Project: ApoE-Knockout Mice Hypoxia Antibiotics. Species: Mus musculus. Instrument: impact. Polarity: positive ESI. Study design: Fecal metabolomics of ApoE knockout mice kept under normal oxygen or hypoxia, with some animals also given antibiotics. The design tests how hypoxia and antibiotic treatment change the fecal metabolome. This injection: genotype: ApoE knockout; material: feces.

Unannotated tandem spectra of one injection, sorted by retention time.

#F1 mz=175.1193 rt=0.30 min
strong (>30%): 65.9563 102.9431 114.0597 114.9850 115.0234 118.0826 120.9535 121.9513 129.0507 136.9360 138.9642 138.9917 141.9752 148.9544 150.9583 153.0079 156.9771 160.9296 163.9986 164.0442 166.0242 171.0237

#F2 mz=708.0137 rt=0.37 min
strong (>30%): 582.0111 602.0234 690.0005 705.9791 708.0117
medium (5-30%): 127.0404 205.0939 211.0715 492.5656 494.6671 505.5239 532.0923 539.9923 542.0140 603.0170 637.9911 639.9974 669.9980 685.9743 688.0027 691.0032 703.9844

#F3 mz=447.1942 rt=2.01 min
strong (>30%): 178.1228 254.0479
medium (5-30%): 136.0755 150.0915 172.0786 179.1260 180.1029 202.1245 218.1563 230.0487 255.0559 310.1077 391.1325 447.1923
weak (<5%): 105.0736 110.0704 138.0923 157.1377 173.0865 212.0390 216.1401 392.1395

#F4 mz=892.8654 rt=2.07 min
strong (>30%): 462.2665 480.2759
medium (5-30%): 337.2519 338.2557 463.2688 464.2661 478.2602 481.2795 498.2874 499.2894
weak (<5%): 126.0225 208.0626 227.1435 319.2422 335.2359 460.2511 479.2645 482.2787 496.2703 514.2830 516.2975

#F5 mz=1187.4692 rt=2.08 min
strong (>30%): 462.2665 480.2770 498.2880
medium (5-30%): 337.2520 463.2699 478.2605 481.2791 499.2883 514.2816 516.2973 1013.5779 1014.5776 1031.5846 1111.5417
weak (<5%): 460.2502 479.2643 496.2701 515.2859 1029.5713 1032.5883 1093.5382 1112.5469

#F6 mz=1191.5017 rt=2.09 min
strong (>30%): 462.2670 480.2769 498.2877
medium (5-30%): 337.2520 463.2699 464.2677 481.2805 499.2901 516.2985 1013.5776 1014.5797 1031.5854 1032.5919 1111.5425
weak (<5%): 338.2561 482.2778 500.2878 517.3019 1015.5782 1033.5944 1093.5300 1112.5474

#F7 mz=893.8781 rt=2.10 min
strong (>30%): 462.2668 463.2697 480.2764
medium (5-30%): 319.2421 337.2514 338.2548 464.2676 481.2804 498.2866 499.2904
weak (<5%): 126.0215 208.0652 227.1432 482.2786 516.2958

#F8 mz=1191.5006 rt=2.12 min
strong (>30%): 462.2672 463.2688 480.2771 498.2873
medium (5-30%): 337.2520 464.2700 481.2806 482.2800 499.2906 516.2978 1013.5740 1014.5789 1031.5864 1032.5878 1111.5441 1112.5450
weak (<5%): 338.2562 500.2857 517.3011 1015.5778 1093.5415 1113.5469

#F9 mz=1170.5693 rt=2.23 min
strong (>30%): 591.3152 592.3208 593.3309 594.3370
medium (5-30%): 343.1632 344.1695 464.2807 468.2512 469.2542 482.2851 595.3447
weak (<5%): 208.0589 465.2828 466.2371 467.2470 470.2576 480.2794 498.2918 504.2765 594.1911 596.3466

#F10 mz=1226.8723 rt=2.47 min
strong (>30%): 355.2642 373.2748
medium (5-30%): 356.2667 374.2775 391.2844
weak (<5%): 337.2530 373.2390 375.2796 392.2872 817.5798 818.5831

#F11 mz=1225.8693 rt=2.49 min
strong (>30%): 355.2643 373.2749
medium (5-30%): 356.2669 374.2773 391.2841
weak (<5%): 337.2524 353.2477 371.2577 375.2795 389.2679 392.2871 817.5805

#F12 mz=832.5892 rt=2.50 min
strong (>30%): 353.2479 371.2581 389.2686 407.2786 429.2613
medium (5-30%): 245.1533 271.1698 335.2372 336.2405 354.2510 355.2594 372.2603 373.2721 390.2725 391.2755 408.2820 424.3046 425.3073 447.2707
weak (<5%): 317.2256 374.2741 430.2627

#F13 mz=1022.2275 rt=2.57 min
strong (>30%): 355.2638 373.2726 374.2733 391.2840 413.3033
medium (5-30%): 126.0235 137.0570 159.1192 241.1269 303.1746 337.2489 345.2724 356.2663 357.2701 358.2762 392.2863 414.3097 431.3176 448.3448 453.2962 454.2989 520.3080

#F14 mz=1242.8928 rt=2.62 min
strong (>30%): 373.2750 426.3217
medium (5-30%): 355.2635 374.2776 391.2843 427.3241 817.5816 818.5845
weak (<5%): 356.2669 373.2382 375.2800 392.2879 431.2767 799.5699 800.5737 819.5870

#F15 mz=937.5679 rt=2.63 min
strong (>30%): 355.2628 373.2744 413.3042 414.3078
medium (5-30%): 118.0861 337.2521 356.2675 374.2770 395.2912 396.2955 397.3092 398.3107 415.3169 416.3268 431.3141 526.3837
weak (<5%): 161.1314 197.0812 247.1650 338.2538 391.2919 527.3174

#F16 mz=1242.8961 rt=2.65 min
strong (>30%): 355.2635 373.2745 426.3215 817.5804
medium (5-30%): 356.2662 374.2774 391.2841 427.3241 799.5702 818.5839
weak (<5%): 375.2790 392.2871 428.3261 431.2755 800.5721 819.5860 834.6042 835.6093

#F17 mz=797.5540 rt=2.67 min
strong (>30%): 355.2626 373.2726
medium (5-30%): 337.2529 353.2456 356.2668 371.2577 374.2766 389.2678
weak (<5%): 213.1651 245.1542 259.1696 263.1997 273.1841 319.2442 335.2393 338.2559 343.2639 354.2510 357.2707 372.2615 389.1916 390.2711

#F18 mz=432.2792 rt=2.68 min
strong (>30%): 109.1003 119.0857 121.1004 125.0975 131.0826 145.1013 147.1177 159.1169 161.1303 173.1335 175.1476 187.1474 199.1471 213.1650 217.1615 239.1787 271.2094 285.1853 399.3207 413.2997 415.3145 432.2771

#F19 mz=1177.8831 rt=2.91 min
strong (>30%): 357.2788
medium (5-30%): 339.2674 358.2823 375.2889 376.2913
weak (<5%): 243.2105 359.2855 393.2967

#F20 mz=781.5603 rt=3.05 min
strong (>30%): 184.0726 355.2627 371.2582 373.2721 391.2816
medium (5-30%): 145.1027 159.1156 185.1356 193.1211 207.1383 241.1988 325.2527 337.2533 353.2495 356.2655 357.2716 372.2649 374.2802 389.2696 392.2881 437.1918 438.1997

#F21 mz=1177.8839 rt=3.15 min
strong (>30%): 357.2804 358.2830
medium (5-30%): 375.2892
weak (<5%): 339.2686 359.2851 376.2925

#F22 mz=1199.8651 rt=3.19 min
strong (>30%): 415.2806 416.2850 807.5725
medium (5-30%): 433.2922 434.2960 808.5778 809.5831
weak (<5%): 184.0757 357.2763 417.2863 418.2954 435.2968 516.3005

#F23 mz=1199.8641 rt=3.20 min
strong (>30%): 415.2823
medium (5-30%): 416.2849 433.2923 434.2947 807.5722 808.5743
weak (<5%): 417.2872 809.5776

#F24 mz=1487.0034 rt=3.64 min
strong (>30%): 496.3401 991.6703
medium (5-30%): 104.1072 184.0738 497.3435 992.6738 993.6755
weak (<5%): 478.3290 498.3460 510.3551 599.4377 994.6776

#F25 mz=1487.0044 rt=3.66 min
strong (>30%): 496.3396 497.3434 991.6699
medium (5-30%): 104.1073 184.0740 992.6734 993.6786
weak (<5%): 478.3282 498.3450 510.3541 518.3192 599.4394

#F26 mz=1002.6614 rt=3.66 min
strong (>30%): 104.1068 184.0731 496.3377 518.3203
medium (5-30%): 459.2495 460.2549 497.3388 498.3435 519.3240 991.6703
weak (<5%): 105.1091 184.0293 185.0717 313.2757 478.3213 479.3258 508.3333 510.3577 520.3259 728.5518 992.6652 1002.6567

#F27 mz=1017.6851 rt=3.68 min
strong (>30%): 184.0741 496.3387 522.3544
medium (5-30%): 104.1070 185.0775 497.3428 523.3568 1017.6832
weak (<5%): 459.2477 478.3286 498.3438 518.3196 519.3218

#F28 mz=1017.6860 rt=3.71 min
strong (>30%): 184.0736 496.3380 522.3554
medium (5-30%): 104.1068 185.0771 497.3435 523.3600 544.3344 1017.6835
weak (<5%): 146.9831 258.1090 478.3297 485.2622 524.3593 545.3311

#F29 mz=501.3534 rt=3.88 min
strong (>30%): 501.3534
medium (5-30%): 91.0500 104.1043 106.0620 106.0987 109.0254 123.1232 126.0013 171.0819 175.1262 184.0767 185.0827 187.0005 189.1662 201.1691 277.1823 329.1693 443.2596 445.2304 445.2732 459.2770 499.3501

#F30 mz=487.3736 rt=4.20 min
strong (>30%): 487.3755
medium (5-30%): 111.1146 119.0366 133.0912 135.0757 149.1221 153.0925 177.1755 184.0706 187.0113 233.0571 245.0485 271.2056 275.1604 289.1536 305.2580 343.3094 433.2246 466.2422 485.3037

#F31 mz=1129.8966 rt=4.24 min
strong (>30%): 359.2942
medium (5-30%): 177.1630 209.1535 263.2014 323.2726 341.2839 360.2966 754.5325
weak (<5%): 149.1330 163.1486 169.1228 191.1781 195.1389 203.1783 219.1743 223.1700 237.1856 245.2254 249.1841 277.2183 342.2859 755.5425

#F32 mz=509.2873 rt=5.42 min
strong (>30%): 509.2852
medium (5-30%): 84.0801 121.0921 133.9879 184.0722 192.1109 222.0515 235.1320 258.0935 326.1432 367.1631 373.2090 477.3149 479.2355
weak (<5%): 161.1330 243.0616 257.0765 272.1057 367.2054

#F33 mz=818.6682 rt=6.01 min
strong (>30%): 184.0728
medium (5-30%): 98.9856 185.0787 264.2701 266.2696 282.2780 300.2907 356.3557 620.5974 638.6084 639.6117 640.6115 656.6127
weak (<5%): 86.0920 166.0549 209.1119 356.3214 636.5503 645.4952 754.5297 769.4634 780.5535

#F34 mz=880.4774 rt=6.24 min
strong (>30%): 305.9793
medium (5-30%): 86.0989 126.0260 184.0711 239.2417 245.2233 247.9281 289.9914 303.9858 306.9819 307.9744 321.2654 328.1663 454.4250 471.3389 576.5136 577.5160 605.5347 732.3844 744.9731 810.5725 880.4782

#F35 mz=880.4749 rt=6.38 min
strong (>30%): 305.9812
medium (5-30%): 104.1064 137.1295 146.9792 283.9932 285.0087 286.0686 303.9859 306.9340 306.9823 322.0118 365.2389 520.1718 530.1933 576.4855 579.5515 605.5477 611.4758 641.3679 780.4650 780.5461 880.4703

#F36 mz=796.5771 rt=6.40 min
strong (>30%): 146.9834 184.0737
medium (5-30%): 98.9857 104.1120 107.0879 164.9902 185.0764 252.2658 259.2515 264.2701 354.1096 496.2018 598.4831 610.4881 613.5135 613.5901 615.5243 652.5473 721.5068 728.5222 737.4641 737.5089

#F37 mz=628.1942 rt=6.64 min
strong (>30%): 167.0558 223.0653 225.0424 266.9988 285.0100 299.0620 300.0580 355.0724 356.0717 357.0674 359.0261 371.1025
medium (5-30%): 149.0460 224.0633 281.0531 297.0848 301.0639 303.0193 361.0297 372.0969 373.0827 429.0869

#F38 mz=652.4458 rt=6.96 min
strong (>30%): 218.1536 435.2999
medium (5-30%): 97.0829 135.1174 184.0522 203.1680 219.1058 219.1570 236.2406 247.2136 264.2668 282.2797 300.2941 436.3011 437.3002 620.5875 638.6059
weak (<5%): 159.0681 177.1056 290.2534 637.4072 650.4847

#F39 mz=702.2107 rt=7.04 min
strong (>30%): 184.0735 223.0644 225.0433 299.0631 355.0691 359.0284
medium (5-30%): 167.0563 224.0637 266.9993 281.0523 285.0103 297.0837 300.0603 303.0206 341.0182 342.0170 356.0685 357.0669 360.0298 371.1028 429.0879 430.0882

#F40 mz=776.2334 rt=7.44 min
strong (>30%): 223.0635 285.0110 299.0638 355.0696 359.0298 371.0989 373.0824
medium (5-30%): 167.0579 184.0750 225.0454 281.0505 286.0081 300.0597 341.0161 356.0700 357.0697 358.0648 360.0301 361.0252 429.0878 445.1185 446.1118

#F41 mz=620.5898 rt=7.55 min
strong (>30%): 477.9913 540.0084
medium (5-30%): 224.2384 236.2111 236.2384 250.2601 262.2570 264.2707 265.2709 268.2978 288.9343 289.9436 329.9625 351.9647 393.9699 413.9784 455.9877 457.9826 476.0021 539.9162 541.0136 558.0128

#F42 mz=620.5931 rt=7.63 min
strong (>30%): 477.9905 540.0055 558.0169
medium (5-30%): 125.9934 236.2356 252.2641 264.2704 269.9461 282.2776 289.9426 290.9277 291.9332 331.9582 349.9706 353.9572 371.9640 393.9690 413.9771 455.9850 476.0000 539.9396 541.0118
